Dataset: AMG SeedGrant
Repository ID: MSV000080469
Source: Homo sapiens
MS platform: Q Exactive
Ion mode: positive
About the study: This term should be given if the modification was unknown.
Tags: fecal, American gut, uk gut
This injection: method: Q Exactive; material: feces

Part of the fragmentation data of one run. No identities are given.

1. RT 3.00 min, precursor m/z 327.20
{(89.060 100) (133.086 95) (177.112 29) (221.138 5) (239.149 5) (283.174 5) (327.201 52)}

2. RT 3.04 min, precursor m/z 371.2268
{(89.060 100) (133.086 85) (177.112 29) (221.138 5) (283.175 5) (327.200 5) (371.228 37)}

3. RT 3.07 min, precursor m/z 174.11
{(86.097 100) (128.107 34) (132.102 43) (156.102 5)}

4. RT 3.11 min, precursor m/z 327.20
{(89.060 100) (133.086 95) (177.112 30) (239.149 5) (283.175 5) (327.201 57)}

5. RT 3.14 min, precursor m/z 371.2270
{(89.060 100) (133.086 93) (177.112 32) (221.138 5) (283.175 5) (327.201 5) (371.227 41)}

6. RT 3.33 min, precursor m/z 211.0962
{(123.044 16) (149.060 38) (165.091 33) (175.075 5) (193.086 100)}

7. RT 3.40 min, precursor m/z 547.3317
{(87.045 9) (89.060 100) (131.070 6) (133.086 94) (177.112 35) (221.138 7) (547.331 20)}

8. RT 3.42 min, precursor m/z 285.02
{(92.050 6) (108.045 12) (156.011 100) (285.020 37)}

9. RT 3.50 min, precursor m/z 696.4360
{(87.045 16) (89.060 100) (131.070 7) (133.086 96) (175.096 6) (177.112 37) (221.138 9) (679.410 43) (696.436 38)}

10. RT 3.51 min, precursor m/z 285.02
{(92.050 8) (108.045 11) (156.011 100) (285.020 41)}

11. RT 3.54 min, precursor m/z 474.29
{(87.045 100) (89.060 16) (133.086 19) (177.112 7) (219.122 7) (457.264 31) (474.292 13)}

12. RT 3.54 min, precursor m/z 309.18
{(83.086 9) (107.086 24) (126.091 66) (166.086 20) (184.097 5) (291.170 100) (309.180 44)}

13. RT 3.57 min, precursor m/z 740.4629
{(87.045 18) (89.060 100) (131.070 8) (133.086 88) (175.096 6) (177.112 36) (221.138 8) (723.436 37) (740.463 38)}

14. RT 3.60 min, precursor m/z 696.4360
{(87.044 15) (89.060 97) (131.070 7) (133.086 100) (175.096 7) (177.112 36) (221.138 8) (679.410 47) (696.436 43)}

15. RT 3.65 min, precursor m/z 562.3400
{(87.045 100) (89.060 23) (131.070 5) (133.086 23) (177.112 9) (219.122 9) (545.316 21) (562.343 20)}

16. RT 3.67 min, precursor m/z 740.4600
{(81.034 4) (87.045 18) (89.060 100) (131.070 8) (133.086 93) (175.097 7) (177.112 39) (221.138 7) (283.174 5) (723.436 38) (740.463 41)}

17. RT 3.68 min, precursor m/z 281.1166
{(107.049 17) (133.065 10) (145.065 3) (159.080 1) (161.059 4) (187.075 14) (235.111 1) (239.106 4) (253.123 1) (263.107 11) (281.117 100)}

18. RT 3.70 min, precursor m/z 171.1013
{(79.055 13) (81.070 13) (83.086 46) (93.070 7) (97.102 100) (107.086 23) (125.096 36)}

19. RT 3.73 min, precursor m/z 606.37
{(87.045 100) (89.060 25) (131.070 5) (133.086 23) (177.112 9) (219.122 9) (589.342 17) (606.369 21)}

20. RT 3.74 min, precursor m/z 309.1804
{(83.086 16) (126.091 100) (166.086 90) (184.097 91) (291.170 97) (309.181 32)}

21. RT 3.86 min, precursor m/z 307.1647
{(97.065 6) (122.060 8) (138.091 13) (140.107 10) (150.055 30) (152.070 4) (164.070 19) (182.081 7) (230.117 6) (244.133 10) (272.128 43) (289.154 100) (290.138 54) (307.165 45)}

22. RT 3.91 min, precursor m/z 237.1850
{(81.070 27) (95.086 99) (97.101 12) (107.086 12) (109.101 53) (111.117 6) (121.101 29) (123.117 20) (125.096 5) (137.132 14) (139.112 13) (157.122 8) (163.111 8) (177.163 17) (181.122 7) (201.163 7) (219.174 19) (237.184 100)}

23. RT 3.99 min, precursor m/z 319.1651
{(126.092 5) (148.076 66) (150.091 5) (166.086 100) (168.102 9) (178.085 5) (194.081 56) (231.150 6) (273.159 67) (291.170 17) (301.154 73) (319.166 33)}

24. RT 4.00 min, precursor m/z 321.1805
{(83.086 5) (108.081 19) (126.091 27) (136.076 6) (150.091 48) (168.102 100) (178.086 53) (196.097 36) (233.164 6) (261.159 5) (275.175 60) (285.159 4) (293.185 24) (303.170 86) (304.118 4) (321.180 56)}

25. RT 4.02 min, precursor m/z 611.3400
{(301.154 8) (343.165 9) (344.173 25) (468.249 71) (593.333 100) (611.343 53)}

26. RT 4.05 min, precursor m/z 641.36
{(168.102 14) (178.086 7) (196.097 7) (275.175 10) (293.185 7) (303.170 25) (321.180 100)}

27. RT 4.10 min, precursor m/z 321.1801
{(108.081 21) (126.091 28) (136.076 7) (150.091 47) (168.102 100) (178.086 58) (196.097 34) (215.128 25) (233.165 6) (261.159 6) (275.175 58) (293.186 26) (303.170 93) (321.180 63)}

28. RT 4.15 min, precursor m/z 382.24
{(215.128 100) (259.153 8) (303.180 4) (347.206 44) (365.216 11)}

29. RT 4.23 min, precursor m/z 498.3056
{(89.060 12) (315.231 43) (327.195 17) (339.231 13) (351.195 11) (357.241 16) (367.227 16) (369.206 27) (375.252 55) (385.237 21) (387.216 31) (403.247 21) (405.226 14) (409.237 15) (427.248 24) (445.258 54) (463.269 16) (481.279 100)}

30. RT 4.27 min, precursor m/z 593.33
{(89.060 2) (133.086 2) (300.182 2) (343.165 12) (344.172 38) (468.248 10) (469.257 8) (593.332 100)}

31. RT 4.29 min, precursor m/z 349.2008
{(239.179 6) (257.190 34) (285.184 55) (303.195 100) (331.190 43) (349.203 67)}

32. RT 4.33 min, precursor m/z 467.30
{(89.060 33) (113.096 48) (133.086 27) (187.148 33) (215.127 100) (233.153 23) (301.252 63) (313.216 32) (343.262 23) (353.247 24) (355.226 48) (361.273 97) (371.258 22) (373.236 68) (389.268 25) (413.268 32) (431.279 64) (467.299 87)}

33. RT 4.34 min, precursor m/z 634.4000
{(89.060 19) (115.075 100) (133.086 19) (177.112 8) (247.153 4) (617.373 11) (634.401 20)}

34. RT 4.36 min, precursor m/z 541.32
{(89.060 14) (133.086 11) (215.127 100) (259.153 20) (303.180 17) (347.206 9) (523.310 11)}

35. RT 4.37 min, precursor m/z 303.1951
{(81.070 6) (117.070 10) (159.117 10) (161.132 5) (197.132 5) (199.148 20) (227.143 24) (239.179 33) (245.153 12) (257.190 100) (267.174 5) (285.184 58) (303.195 75)}

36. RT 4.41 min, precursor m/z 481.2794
{(99.044 11) (139.075 5) (349.179 5) (367.189 11) (367.228 5) (381.242 6) (385.242 5) (387.215 4) (391.226 8) (399.253 6) (403.248 8) (409.237 19) (421.258 9) (427.247 31) (435.273 7) (445.258 18) (463.268 70) (481.278 100)}

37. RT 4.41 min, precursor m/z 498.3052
{(89.060 5) (133.086 4) (409.236 6) (427.247 11) (445.258 8) (463.268 30) (481.279 100)}

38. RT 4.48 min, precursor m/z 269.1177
{(119.085 3) (121.065 3) (131.085 7) (149.096 6) (175.075 38) (227.106 2) (251.106 36) (269.116 100)}

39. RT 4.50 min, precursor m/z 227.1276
{(81.070 4) (97.065 9) (107.049 25) (121.101 11) (131.086 10) (135.117 7) (145.101 24) (149.096 9) (155.085 6) (163.112 30) (173.096 24) (191.107 100) (209.117 22) (227.128 10)}

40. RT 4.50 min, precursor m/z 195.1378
{(79.055 11) (81.070 39) (89.060 22) (91.054 7) (93.070 51) (95.086 43) (107.086 19) (111.081 9) (119.086 20) (121.101 26) (133.101 16) (135.080 9) (135.117 100) (137.096 24) (149.132 40) (159.117 33) (177.127 64) (195.138 72)}

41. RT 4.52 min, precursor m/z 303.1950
{(81.070 39) (95.086 8) (109.101 9) (117.070 8) (131.085 7) (159.116 8) (161.132 9) (180.102 12) (197.133 6) (199.148 17) (227.143 7) (229.122 8) (239.179 63) (245.153 14) (257.190 100) (267.174 9) (285.184 71) (303.197 31)}

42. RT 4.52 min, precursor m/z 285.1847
{(81.070 22) (105.070 4) (107.086 7) (117.070 14) (119.086 5) (131.085 9) (156.011 16) (165.127 5) (183.117 4) (197.132 31) (211.148 16) (225.148 6) (229.122 10) (239.179 66) (243.138 17) (257.153 11) (257.188 4) (285.185 100)}

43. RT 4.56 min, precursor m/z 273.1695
{(81.070 8) (93.070 9) (95.086 7) (121.065 5) (135.080 4) (135.117 9) (149.132 23) (153.091 5) (159.117 15) (173.132 9) (177.127 25) (183.117 4) (195.138 100) (201.127 18) (213.148 83) (219.138 77) (237.148 80) (255.159 51)}

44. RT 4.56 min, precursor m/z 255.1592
{(81.070 8) (93.070 7) (95.086 9) (121.065 12) (123.080 7) (131.086 6) (135.080 7) (149.132 8) (159.117 7) (173.132 28) (183.117 11) (191.143 13) (195.138 12) (201.127 39) (209.153 8) (219.138 100) (237.148 34) (255.158 33)}

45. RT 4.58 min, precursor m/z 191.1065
{(91.055 8) (93.070 4) (95.050 8) (97.065 18) (105.963 4) (107.049 86) (116.966 4) (121.101 4) (131.085 17) (135.117 10) (139.982 15) (145.101 34) (149.096 8) (155.085 5) (163.111 38) (167.977 34) (173.096 34) (191.106 100)}

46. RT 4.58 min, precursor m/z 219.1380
{(81.070 8) (83.086 11) (87.045 11) (91.055 9) (93.070 9) (95.086 16) (99.081 16) (107.049 14) (109.065 10) (117.070 9) (119.085 10) (121.065 15) (123.080 12) (159.117 10) (173.132 36) (183.116 9) (201.127 45) (219.138 100)}

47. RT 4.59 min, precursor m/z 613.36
{(180.102 100) (305.185 31)}

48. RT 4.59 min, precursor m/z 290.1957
{(149.132 8) (159.117 5) (177.127 11) (195.138 50) (201.127 8) (213.148 69) (219.138 41) (237.148 89) (255.159 100) (273.169 18)}

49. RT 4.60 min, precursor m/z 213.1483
{(79.055 10) (81.070 28) (85.102 39) (93.070 28) (95.086 27) (97.065 12) (107.086 15) (113.096 73) (133.101 12) (135.117 35) (141.054 11) (149.132 54) (153.127 62) (159.117 30) (167.143 11) (177.127 21) (195.138 30) (213.147 100)}

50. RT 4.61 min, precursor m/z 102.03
{(79.018 100) (88.024 69)}

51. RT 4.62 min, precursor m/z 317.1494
{(152.071 4) (229.133 58) (255.149 13) (257.128 31) (271.144 50) (289.154 100) (299.139 77) (317.149 64)}

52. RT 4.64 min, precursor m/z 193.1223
{(91.055 14) (93.070 10) (99.081 23) (105.070 23) (107.049 39) (109.065 31) (117.070 12) (119.049 22) (119.086 14) (131.085 21) (133.065 100) (133.101 82) (135.080 37) (147.117 43) (151.112 16) (157.101 25) (175.112 90) (193.122 60)}

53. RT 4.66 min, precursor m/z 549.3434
{(89.060 2) (133.086 2) (299.175 14) (300.183 40) (424.259 11) (425.267 13) (426.275 3) (549.343 100)}

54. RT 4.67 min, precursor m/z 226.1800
{(81.070 8) (83.086 6) (93.070 3) (95.086 7) (97.102 5) (107.086 7) (109.101 2) (111.081 3) (121.101 6) (124.112 3) (163.148 21) (173.132 5) (180.174 43) (181.158 9) (190.159 3) (198.185 10) (208.169 4) (226.180 100)}

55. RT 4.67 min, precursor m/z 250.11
{(182.049 74) (194.049 14) (250.112 100)}

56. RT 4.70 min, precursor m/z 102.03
{(79.018 100) (88.024 67)}

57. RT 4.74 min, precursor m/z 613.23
{(89.060 4) (180.102 100) (305.185 30)}

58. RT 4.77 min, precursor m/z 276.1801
{(81.070 9) (95.086 4) (121.101 14) (122.097 5) (139.112 100) (150.091 7) (151.094 10) (199.133 60)}

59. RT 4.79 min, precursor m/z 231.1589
{(81.070 10) (83.086 13) (93.070 7) (95.086 7) (97.065 8) (97.102 8) (107.086 8) (111.081 10) (121.101 11) (149.132 72) (167.143 100) (178.167 26) (185.153 51) (196.177 14) (213.204 9)}

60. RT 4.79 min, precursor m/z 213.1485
{(81.070 18) (83.086 31) (93.070 24) (95.086 18) (97.065 18) (97.102 7) (107.086 27) (109.101 13) (111.081 16) (121.101 23) (125.096 8) (135.117 14) (141.055 8) (149.132 100) (153.127 9) (167.143 39) (195.137 8) (213.145 12)}
